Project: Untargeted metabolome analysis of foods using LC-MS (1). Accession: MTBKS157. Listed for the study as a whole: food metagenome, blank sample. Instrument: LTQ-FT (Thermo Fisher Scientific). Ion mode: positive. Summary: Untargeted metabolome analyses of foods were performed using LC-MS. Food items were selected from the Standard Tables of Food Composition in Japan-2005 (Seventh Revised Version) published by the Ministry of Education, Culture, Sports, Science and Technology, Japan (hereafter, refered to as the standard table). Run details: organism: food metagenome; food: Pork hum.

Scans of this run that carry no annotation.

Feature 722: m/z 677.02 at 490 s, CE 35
{"masses": [668.472, 661.386, 635.830, 667.536, 630.690, 503.198, 577.681], "heights": [10000, 9741, 8267, 5767, 2566, 1147, 684]}

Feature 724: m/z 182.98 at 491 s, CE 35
{"masses": [141.881, 159.775], "heights": [10000, 244]}

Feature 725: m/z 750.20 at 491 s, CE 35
{"masses": [627.627, 319.499, 588.933], "heights": [10000, 5415, 1720]}

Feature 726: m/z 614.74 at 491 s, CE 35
{"masses": [573.741, 596.992, 606.299, 587.674, 572.790, 526.384], "heights": [10000, 9536, 8276, 6802, 5771, 3708]}

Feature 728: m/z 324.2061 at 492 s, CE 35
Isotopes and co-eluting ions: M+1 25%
{"masses": [269.135, 268.170, 306.944, 185.212, 129.112, 307.707], "heights": [10000, 4050, 651, 617, 322, 279]}

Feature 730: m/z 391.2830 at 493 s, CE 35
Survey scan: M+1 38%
{"masses": [280.152, 148.991, 150.067, 278.936, 166.889, 383.773, 350.960, 360.006, 314.987, 167.890, 373.680, 235.128, 320.218, 375.343, 345.837], "heights": [10000, 6201, 4207, 2585, 2450, 2234, 1924, 1605, 823, 732, 542, 498, 483, 469, 295]}

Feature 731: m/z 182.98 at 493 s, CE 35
{"masses": [141.887], "heights": [10000]}

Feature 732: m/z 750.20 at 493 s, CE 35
{"masses": [740.298, 732.223, 570.277, 722.767], "heights": [10000, 5220, 2354, 1957]}

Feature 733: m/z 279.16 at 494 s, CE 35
{"masses": [204.842, 149.125, 233.152, 167.031, 261.120, 238.269, 251.160, 138.990, 200.936], "heights": [10000, 3005, 678, 509, 496, 373, 355, 243, 227]}

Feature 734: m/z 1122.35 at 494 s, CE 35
{"masses": [990.227, 877.867, 890.063, 767.145, 991.467, 790.420, 679.379, 989.624, 858.208, 766.064, 1091.942, 891.112], "heights": [10000, 6543, 5127, 2473, 2435, 2382, 2371, 1891, 1444, 1360, 1196, 894]}

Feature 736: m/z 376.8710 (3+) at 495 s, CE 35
{"masses": [465.524, 457.012, 365.528, 199.996, 507.874, 498.795, 466.501, 556.622, 359.673, 521.140, 347.478, 183.019], "heights": [10000, 3013, 1718, 780, 473, 383, 351, 338, 270, 222, 220, 217]}

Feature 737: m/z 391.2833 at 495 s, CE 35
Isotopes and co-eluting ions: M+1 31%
{"masses": [148.902, 280.046, 150.168, 321.009, 369.422, 319.031, 374.328], "heights": [10000, 8984, 2125, 2002, 1995, 1677, 903]}
